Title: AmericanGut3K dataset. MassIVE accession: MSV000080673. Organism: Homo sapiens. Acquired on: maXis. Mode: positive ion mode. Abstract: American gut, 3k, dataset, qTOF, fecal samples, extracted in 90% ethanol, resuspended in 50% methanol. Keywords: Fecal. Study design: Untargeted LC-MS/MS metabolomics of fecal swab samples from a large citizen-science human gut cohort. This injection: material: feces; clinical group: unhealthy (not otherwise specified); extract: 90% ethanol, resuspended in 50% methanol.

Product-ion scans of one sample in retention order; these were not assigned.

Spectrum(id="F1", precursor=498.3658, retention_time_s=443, peaks=[(89.0599, 8), (90.0624, 3), (95.0832, 5), (97.1024, 3), (121.1020, 2), (133.0871, 9), (134.0914, 3), (144.0783, 3), (177.1140, 4), (210.1183, 3), (221.1317, 4), (232.1316, 3), (239.2312, 3), (279.2636, 2), (283.1717, 5), (283.2625, 100), (284.2672, 19), (285.2713, 3), (286.2635, 2), (320.3232, 2), (353.0923, 3), (375.3073, 3), (391.2957, 2), (415.3415, 2), (424.3398, 2), (435.3194, 3), (441.2984, 3), (473.2906, 3), (478.0752, 3), (479.3839, 5), (489.8627, 3), (492.3109, 3), (492.3438, 3), (492.8285, 6), (495.3384, 4), (496.4232, 5)])

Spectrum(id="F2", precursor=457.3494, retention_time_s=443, peaks=[(117.0948, 5), (133.0880, 9), (167.1306, 4), (171.0160, 5), (235.1334, 4), (239.2353, 4), (283.2643, 19), (307.2492, 4), (367.0365, 4), (381.2972, 4), (428.3046, 4), (454.3161, 4), (457.3461, 100)])

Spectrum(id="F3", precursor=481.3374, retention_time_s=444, peaks=[(87.0441, 4), (89.0599, 20), (95.0875, 4), (102.0674, 5), (110.1022, 3), (130.0507, 6), (131.0738, 4), (133.0868, 22), (146.0610, 3), (151.1478, 4), (155.0978, 5), (177.0931, 5), (177.1142, 11), (199.1662, 4), (220.1108, 3), (238.1620, 3), (239.2427, 5), (241.2550, 3), (266.0225, 3), (276.1560, 6), (283.2233, 3), (283.2642, 100), (284.2703, 20), (285.2827, 4), (309.1851, 5), (321.2802, 3), (328.2843, 3), (342.8128, 3), (343.2702, 3), (351.2114, 3), (373.2497, 4), (454.3453, 3), (455.3665, 3), (479.0709, 3), (479.3290, 12), (479.8073, 4)])

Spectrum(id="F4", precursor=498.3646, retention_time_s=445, peaks=[(81.0699, 3), (87.0432, 4), (89.0612, 5), (99.1182, 3), (115.0761, 2), (128.1178, 2), (133.0874, 11), (166.0900, 3), (188.1041, 5), (204.9887, 2), (210.1245, 3), (231.0173, 2), (239.2402, 3), (245.0634, 3), (254.1451, 4), (281.2578, 2), (283.0975, 3), (283.1816, 2), (283.2108, 3), (283.2642, 100), (283.3340, 2), (284.2662, 20), (285.2748, 3), (381.3013, 2), (421.2299, 2), (457.3991, 2), (479.3838, 3), (495.3254, 7), (496.3318, 5)])

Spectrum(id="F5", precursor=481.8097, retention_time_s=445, peaks=[(81.0231, 2), (81.0709, 4), (89.0596, 19), (99.1180, 2), (109.0551, 3), (123.0976, 2), (133.0867, 13), (155.1017, 3), (177.1141, 7), (188.1018, 4), (199.1197, 2), (199.1729, 3), (203.1658, 2), (207.0467, 3), (210.1108, 2), (215.1442, 3), (219.0861, 2), (239.2393, 3), (240.2252, 2), (254.1368, 3), (265.1600, 4), (283.2298, 5), (283.2632, 100), (284.2665, 18), (456.8084, 2), (465.3738, 2), (470.8126, 2), (479.3348, 6), (479.3929, 3), (479.8384, 5), (481.8093, 49)])

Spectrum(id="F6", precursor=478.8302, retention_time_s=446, peaks=[(81.0719, 4), (89.0578, 10), (98.9835, 4), (133.0876, 19), (155.0989, 7), (166.1043, 2), (171.1460, 5), (177.1150, 4), (181.0892, 2), (188.0990, 2), (221.1340, 3), (239.2367, 6), (240.2448, 3), (254.1391, 2), (255.1257, 2), (283.1107, 3), (283.2641, 100), (284.2670, 26), (285.2649, 6), (330.1738, 2), (332.1859, 3), (344.8127, 2), (351.1469, 3), (351.1986, 4), (362.2272, 2), (420.2324, 2), (421.2454, 2), (438.2485, 3), (470.3065, 4), (470.3334, 3), (477.2761, 2)])

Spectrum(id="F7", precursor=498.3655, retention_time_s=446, peaks=[(89.0618, 3), (109.0999, 4), (109.9521, 2), (133.0912, 4), (144.0790, 2), (151.0976, 2), (166.0876, 7), (171.1431, 5), (177.1144, 3), (239.2431, 3), (240.2393, 2), (250.1707, 3), (283.2632, 100), (284.2263, 2), (284.2666, 30), (314.3032, 2), (436.3103, 3), (481.2669, 5), (492.5290, 3), (492.8505, 3), (495.3195, 4), (496.3215, 3), (498.3669, 2)])

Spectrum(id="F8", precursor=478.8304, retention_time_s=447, peaks=[(89.0597, 9), (95.0869, 4), (97.1027, 3), (98.9840, 3), (123.1116, 3), (133.0885, 8), (165.1626, 2), (166.0860, 2), (168.1083, 3), (177.1101, 5), (199.1711, 3), (210.1232, 4), (221.1386, 2), (237.2215, 2), (239.2372, 8), (243.1107, 2), (255.2339, 8), (256.2372, 3), (270.7159, 2), (283.2639, 100), (284.2657, 28), (351.2062, 4), (352.2115, 3), (362.2283, 2), (470.3227, 2), (470.8357, 2), (471.3136, 3), (477.1852, 2), (477.3147, 2)])

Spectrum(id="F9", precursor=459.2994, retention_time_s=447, peaks=[(87.0450, 5), (89.0607, 7), (90.0629, 4), (95.0858, 3), (121.1011, 3), (122.0619, 5), (131.0720, 6), (133.0881, 16), (134.0941, 4), (141.1635, 4), (176.0969, 2), (177.1148, 5), (199.1303, 5), (199.1707, 4), (204.1867, 3), (221.1382, 4), (223.2129, 5), (231.1562, 3), (273.7026, 4), (283.1737, 3), (283.2637, 100), (284.2681, 23), (285.9010, 3), (286.2705, 3), (299.3195, 3), (303.1466, 3), (309.1842, 5), (333.1762, 3), (359.1885, 5), (374.9792, 3), (414.2382, 3), (421.2144, 3), (441.2644, 3), (452.8583, 3), (457.3507, 15), (459.2943, 51)])

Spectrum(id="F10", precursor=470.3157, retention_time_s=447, peaks=[(81.0719, 8), (85.1023, 9), (89.0599, 32), (95.0833, 16), (109.0973, 11), (123.1148, 17), (133.0853, 19), (135.1180, 9), (149.1304, 9), (153.1266, 11), (155.1852, 11), (159.0998, 8), (177.1145, 10), (179.1773, 8), (199.1669, 11), (205.1003, 7), (211.1470, 8), (221.2279, 10), (239.1843, 10), (239.2432, 9), (262.9518, 11), (274.2575, 8), (283.1922, 12), (283.2626, 100), (284.2618, 17), (291.1974, 9), (322.2955, 10), (332.1742, 9), (353.2441, 11), (422.3576, 12), (453.3051, 13), (467.3084, 16), (467.5688, 9), (468.2879, 9), (468.3253, 8), (470.3114, 20)])

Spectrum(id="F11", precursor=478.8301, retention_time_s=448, peaks=[(89.0613, 6), (91.0552, 4), (97.1016, 3), (133.0871, 7), (137.1339, 3), (162.9028, 5), (166.0887, 5), (166.1628, 4), (168.1068, 3), (177.1137, 6), (188.0958, 5), (199.1753, 4), (200.1717, 3), (210.1087, 8), (211.1131, 4), (239.1775, 3), (239.2133, 3), (239.2316, 5), (240.2372, 5), (255.2282, 6), (256.2597, 3), (257.2252, 3), (283.2645, 100), (284.2676, 16), (295.1835, 3), (347.1480, 3), (351.2087, 3), (353.2275, 3), (443.2761, 3), (458.4007, 3), (470.3103, 7), (476.3595, 3), (477.3020, 3)])

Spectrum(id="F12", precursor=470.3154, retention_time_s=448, peaks=[(78.9706, 15), (89.0639, 26), (99.0689, 8), (111.1124, 7), (121.1011, 10), (122.1079, 11), (124.0821, 14), (125.1299, 9), (133.0847, 34), (134.0909, 11), (141.0307, 13), (167.0951, 13), (188.0683, 7), (191.1816, 6), (205.0449, 11), (207.0587, 11), (210.1165, 9), (214.9654, 9), (239.2361, 20), (283.2668, 100), (284.2630, 23), (322.3048, 14), (339.0830, 11), (369.2347, 6), (397.2530, 15), (415.7722, 22), (424.3485, 7), (467.2007, 8), (467.3148, 9), (467.3659, 7), (467.5226, 15), (468.3229, 9), (468.4959, 13)])

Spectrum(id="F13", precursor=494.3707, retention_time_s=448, peaks=[(89.0612, 9), (90.0610, 7), (113.0930, 4), (135.0771, 4), (140.9574, 9), (143.1061, 6), (178.0780, 4), (219.2096, 6), (237.2187, 6), (249.0409, 4), (255.2316, 100), (256.2368, 14), (259.2319, 5), (282.7007, 7), (283.1596, 5), (283.2183, 6), (283.2642, 23), (284.2706, 7), (293.8672, 8), (313.2821, 3), (319.2251, 4), (351.0589, 8), (363.3166, 5), (376.2939, 5), (416.3389, 4), (435.2871, 5), (437.3040, 4), (449.3567, 7), (450.3539, 4), (459.4686, 5), (475.3772, 6), (491.2987, 3), (492.4687, 12), (494.3720, 28)])

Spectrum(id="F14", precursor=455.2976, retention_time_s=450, peaks=[(81.0713, 5), (83.0850, 4), (89.0599, 5), (98.9831, 4), (107.0891, 5), (135.1195, 4), (143.1033, 3), (147.1127, 3), (151.0997, 4), (155.0105, 7), (177.1530, 4), (179.1768, 3), (187.0360, 5), (199.1674, 4), (205.9260, 3), (233.0565, 5), (239.2449, 4), (240.2393, 3), (249.1872, 4), (263.2043, 4), (265.2437, 3), (271.1795, 4), (283.2593, 7), (283.9163, 4), (284.2674, 5), (289.1545, 4), (294.2796, 5), (321.2587, 5), (336.2923, 5), (395.2661, 4), (397.3141, 3), (424.4003, 3), (435.3006, 3), (436.3710, 5), (438.3493, 4), (455.2995, 100)])

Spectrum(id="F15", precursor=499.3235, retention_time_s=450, peaks=[(103.0736, 4), (109.1029, 5), (119.0714, 6), (123.0774, 3), (133.0858, 3), (143.0992, 4), (164.1469, 6), (173.0790, 4), (203.1215, 3), (225.1205, 3), (227.2074, 6), (236.2035, 3), (254.8663, 3), (261.2548, 5), (271.1122, 4), (279.2693, 3), (283.2683, 3), (284.2641, 6), (285.1105, 4), (289.2476, 3), (309.2889, 7), (321.2711, 4), (335.2361, 4), (381.2924, 5), (396.7718, 3), (438.9394, 4), (439.3333, 3), (439.7536, 4), (441.3219, 6), (464.2542, 4), (492.3253, 3), (495.3205, 3), (496.3154, 6), (496.3836, 3), (497.3489, 11), (499.3215, 100)])

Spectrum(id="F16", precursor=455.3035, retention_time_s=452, peaks=[(87.0454, 6), (98.9816, 6), (112.8995, 7), (133.1000, 5), (141.1601, 3), (167.1089, 5), (171.1388, 4), (190.0715, 5), (255.2317, 4), (296.9937, 6), (313.2733, 4), (366.7289, 5), (369.3452, 4), (398.2777, 5), (398.3570, 5), (405.1736, 3), (413.2318, 3), (417.3467, 4), (426.3110, 3), (437.3349, 5), (452.4274, 4), (455.2983, 100)])

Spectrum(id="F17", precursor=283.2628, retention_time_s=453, peaks=[(85.1022, 4), (109.1036, 3), (152.0547, 3), (169.1186, 4), (195.1704, 5), (214.8831, 3), (283.2600, 100)])

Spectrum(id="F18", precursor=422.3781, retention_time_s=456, peaks=[(143.1004, 4), (175.1311, 4), (179.1028, 4), (196.1263, 3), (205.1259, 3), (223.1216, 3), (233.0512, 3), (269.2084, 5), (283.2290, 4), (283.2633, 77), (284.2347, 3), (284.2662, 20), (296.2075, 2), (307.1256, 2), (309.2752, 5), (351.2038, 5), (379.2455, 6), (381.2982, 4), (420.2624, 4), (422.3803, 100)])

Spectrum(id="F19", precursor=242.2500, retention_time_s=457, peaks=[(85.0963, 12), (127.1500, 11), (149.1337, 12), (242.2477, 100)])

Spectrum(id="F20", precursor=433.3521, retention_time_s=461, peaks=[(98.9852, 19), (120.0838, 2), (123.1166, 2), (166.0844, 2), (195.9726, 2), (283.2631, 100), (284.2673, 25), (285.2670, 3)])

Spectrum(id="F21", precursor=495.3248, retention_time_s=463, peaks=[(89.0606, 8), (133.0855, 5), (146.0923, 2), (155.1025, 2), (233.1797, 2), (283.2637, 100), (284.2685, 24), (285.2666, 2), (477.3748, 15), (478.3747, 5), (495.3293, 39)])

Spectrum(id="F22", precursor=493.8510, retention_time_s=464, peaks=[(80.0547, 5), (89.0606, 11), (90.0632, 3), (97.0988, 4), (98.9834, 3), (99.0452, 3), (116.9953, 3), (117.0885, 4), (124.0805, 4), (133.0841, 7), (135.1162, 3), (139.1503, 3), (142.0832, 3), (145.0731, 4), (177.1140, 5), (185.1324, 4), (205.1263, 3), (216.1378, 3), (221.1329, 3), (231.0854, 5), (232.1211, 4), (282.9066, 3), (283.2012, 3), (283.2638, 100), (284.2334, 6), (284.2661, 28), (373.2126, 7), (415.3257, 4), (419.3413, 4), (423.7281, 3), (435.3571, 2), (474.4418, 4), (477.3835, 13), (482.8537, 3), (483.3745, 3), (485.2697, 3)])

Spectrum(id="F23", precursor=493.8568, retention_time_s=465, peaks=[(78.0074, 12), (89.0600, 23), (124.0846, 13), (133.0894, 28), (144.0778, 20), (155.0986, 17), (158.1156, 12), (163.0872, 10), (188.1033, 21), (210.1166, 30), (213.0441, 13), (219.1219, 13), (221.1396, 15), (254.1356, 17), (265.1718, 12), (266.2582, 11), (276.1595, 17), (283.2624, 100), (284.2698, 15), (287.1372, 13), (339.6841, 13), (357.2699, 10), (362.0247, 10), (362.2198, 20), (370.7396, 14), (373.2184, 12), (374.2151, 14), (375.2896, 11), (408.3135, 15), (415.8116, 19), (421.2382, 12), (435.3517, 13), (484.2899, 12), (485.3487, 31), (485.8469, 30), (491.5378, 15)])

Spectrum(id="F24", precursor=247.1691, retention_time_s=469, peaks=[(124.0858, 100), (125.0900, 23), (135.1156, 6), (148.0923, 9), (165.1144, 13), (173.0222, 6)])

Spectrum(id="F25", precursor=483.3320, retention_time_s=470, peaks=[(87.0436, 2), (97.1006, 2), (121.1014, 2), (149.1362, 2), (153.1420, 3), (167.1793, 2), (177.1112, 3), (256.2598, 2), (321.2596, 2), (325.2788, 2), (441.3050, 2), (481.3514, 100), (483.3283, 29)])

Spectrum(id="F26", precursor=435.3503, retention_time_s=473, peaks=[(80.9756, 5), (93.0453, 10), (95.0841, 5), (98.9455, 7), (98.9833, 100), (119.0840, 4), (136.9762, 8), (151.0749, 4), (160.0840, 5), (194.9929, 7), (213.0041, 5), (227.1383, 5), (239.2379, 3), (267.1693, 7), (281.8697, 5), (282.9564, 4), (312.1934, 4), (315.2940, 8), (335.1822, 4), (379.2238, 6), (392.9847, 4), (393.3871, 6), (401.2828, 4), (408.4305, 4), (412.2566, 4), (433.2902, 17)])

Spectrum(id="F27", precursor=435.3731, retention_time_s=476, peaks=[(98.9618, 5), (98.9854, 100), (115.0729, 4), (167.1782, 3), (182.9983, 4), (198.0141, 5), (267.0957, 3), (282.2766, 3), (283.1722, 5), (295.2241, 3), (332.3106, 3), (378.2659, 3), (433.2994, 5), (433.3470, 9)])

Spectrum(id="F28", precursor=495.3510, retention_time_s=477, peaks=[(83.0880, 4), (89.0604, 21), (95.0870, 5), (98.9844, 3), (133.0857, 15), (144.0769, 3), (155.0086, 4), (166.1714, 3), (171.1427, 6), (177.1125, 24), (199.1300, 4), (199.1696, 8), (210.1307, 3), (221.1351, 4), (227.2056, 4), (240.1686, 3), (243.1495, 4), (268.2641, 3), (311.2948, 100), (312.2991, 27), (313.2572, 3), (313.3027, 3), (335.1931, 3), (351.0796, 3), (460.3732, 3), (465.0784, 3), (477.4096, 4), (485.3351, 3), (493.3525, 4), (493.3908, 4)])

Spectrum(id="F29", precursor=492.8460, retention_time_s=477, peaks=[(87.0450, 4), (89.0610, 6), (131.0718, 3), (133.0883, 12), (143.1053, 3), (153.1672, 5), (165.0859, 4), (166.0926, 3), (168.1071, 4), (171.1390, 3), (177.1118, 8), (199.1716, 10), (210.1160, 4), (221.1443, 5), (227.1995, 4), (229.2117, 3), (254.1432, 3), (263.1476, 4), (267.2708, 4), (297.2781, 5), (298.2813, 3), (311.2246, 4), (311.2564, 6), (311.2953, 100), (312.3034, 14), (353.2152, 3), (354.2263, 5), (377.2139, 3), (435.2807, 4), (490.3323, 3), (492.8475, 6)])

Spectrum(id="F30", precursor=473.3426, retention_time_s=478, peaks=[(81.0698, 7), (85.1045, 13), (89.0607, 20), (113.1298, 7), (130.0848, 5), (133.0852, 29), (152.1115, 6), (171.1412, 13), (176.1106, 8), (176.1469, 7), (177.1118, 22), (178.1189, 9), (178.1740, 7), (190.1749, 6), (190.9023, 7), (199.1252, 8), (199.1699, 14), (221.1382, 6), (227.2039, 8), (265.1694, 15), (293.3145, 6), (309.1935, 5), (311.2056, 4), (311.2933, 100), (312.3054, 8), (313.2913, 8), (316.2955, 5), (339.2715, 5), (363.1689, 6), (417.2696, 5), (457.3520, 6), (470.3589, 13), (471.3347, 19)])

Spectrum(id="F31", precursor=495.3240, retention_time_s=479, peaks=[(89.0606, 6), (95.0813, 2), (102.0676, 2), (109.1013, 2), (121.0451, 1), (123.1149, 1), (124.0794, 2), (133.0866, 7), (144.0775, 2), (146.0979, 3), (150.0241, 2), (155.0088, 1), (166.0831, 1), (171.1416, 2), (177.1091, 5), (199.1274, 6), (243.1792, 2), (267.2614, 2), (283.2699, 2), (311.2956, 53), (311.3385, 2), (312.2664, 2), (312.3009, 13), (313.2925, 2), (484.3224, 3), (484.8299, 1), (493.1960, 1), (495.3220, 100)])

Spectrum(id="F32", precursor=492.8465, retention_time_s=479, peaks=[(87.0420, 3), (89.0594, 6), (133.0854, 18), (143.1024, 3), (149.1355, 3), (150.8511, 4), (171.1410, 3), (173.1408, 3), (175.1475, 3), (221.1463, 4), (227.0641, 3), (227.2025, 8), (241.1319, 4), (254.1421, 3), (254.2630, 3), (267.2655, 7), (283.8301, 3), (310.8673, 3), (311.2957, 100), (312.2966, 15), (313.3044, 4), (343.7677, 4), (484.8300, 5)])

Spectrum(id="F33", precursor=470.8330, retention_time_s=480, peaks=[(81.0695, 11), (89.0615, 27), (93.0727, 12), (97.0990, 11), (167.8618, 13), (177.1143, 6), (179.1792, 9), (199.1177, 12), (208.9165, 9), (227.1999, 8), (247.0777, 6), (267.2682, 10), (289.2904, 5), (303.8329, 5), (311.2346, 13), (311.2935, 100), (312.2969, 20), (317.3284, 10), (359.2156, 13), (399.3618, 11), (435.3838, 8), (457.2847, 5), (459.2870, 6), (468.5403, 8), (469.2043, 7)])

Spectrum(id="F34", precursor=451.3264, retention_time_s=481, peaks=[(81.0770, 12), (85.1026, 9), (89.0579, 10), (90.9787, 11), (97.1021, 8), (98.9838, 15), (131.0718, 7), (133.0843, 7), (162.9783, 6), (173.0786, 8), (177.1096, 6), (183.1780, 7), (227.1985, 5), (228.2150, 11), (266.1271, 5), (307.1741, 10), (311.2956, 100), (312.2961, 19), (347.2149, 9), (409.1997, 5), (448.3891, 6), (449.3073, 13), (449.4007, 23)])

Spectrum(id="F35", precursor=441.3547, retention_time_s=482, peaks=[(83.0895, 8), (87.0474, 6), (95.0863, 10), (96.0900, 9), (109.1039, 10), (124.1238, 7), (137.1372, 10), (145.0866, 7), (149.1286, 6), (167.1742, 9), (203.1383, 10), (265.2468, 6), (279.0409, 6), (299.0944, 6), (343.1773, 7), (383.0091, 6), (439.2924, 6), (441.3504, 100)])

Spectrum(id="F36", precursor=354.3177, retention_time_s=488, peaks=[(75.0266, 12), (77.0054, 8), (81.0679, 4), (86.0487, 4), (93.0372, 4), (97.1034, 8), (115.0593, 6), (117.0745, 4), (121.0573, 5), (127.0935, 3), (129.0720, 8), (131.0904, 3), (148.0829, 4), (149.0951, 4), (203.1445, 4), (211.0822, 4), (215.1794, 5), (219.1835, 4), (221.1562, 4), (229.0804, 4), (275.2653, 4), (285.2644, 6), (311.2730, 9), (313.2491, 5), (313.2922, 34), (323.1546, 4), (331.2326, 5), (331.3034, 100), (332.1060, 4), (332.3023, 18), (333.3098, 4), (333.7248, 3), (349.3244, 4), (350.3113, 3), (352.3434, 4), (354.3155, 40)])

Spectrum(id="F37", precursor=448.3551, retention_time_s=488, peaks=[(95.0844, 8), (103.0377, 11), (119.0727, 4), (163.0725, 9), (165.0904, 9), (183.1732, 7), (187.0663, 8), (189.0934, 7), (195.0222, 6), (197.1089, 4), (212.1499, 6), (242.8254, 6), (252.2838, 10), (311.2953, 100), (312.2954, 34), (336.2755, 10), (387.7312, 7), (410.7450, 7), (429.3388, 5), (431.3293, 9), (434.2974, 6), (445.2388, 6), (446.2365, 8), (446.2857, 8), (446.4375, 7)])

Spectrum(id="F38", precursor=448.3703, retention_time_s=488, peaks=[(98.9769, 6), (165.0907, 11), (178.0912, 10), (194.9938, 5), (227.1974, 6), (265.2505, 8), (307.3022, 5), (311.2972, 100), (312.2955, 46), (313.3069, 6), (353.2818, 7), (395.7802, 5), (411.2636, 6), (413.2855, 6), (415.1017, 5), (446.2542, 18), (446.3324, 12), (446.3956, 11)])

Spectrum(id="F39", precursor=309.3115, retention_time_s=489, peaks=[(81.0682, 52), (190.1196, 38), (219.1723, 46), (226.2562, 54), (235.2382, 38), (237.1106, 38), (270.2760, 35), (290.8854, 100), (307.2486, 50)])

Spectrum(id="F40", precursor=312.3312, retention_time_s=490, peaks=[(110.1028, 3), (121.1016, 5), (125.0979, 4), (144.1393, 5), (193.1656, 3), (202.1700, 4), (224.2328, 6), (256.2887, 4), (269.2822, 3), (271.3032, 6), (293.3095, 5), (310.1312, 5), (310.2632, 6), (310.3084, 6), (312.3288, 100)])
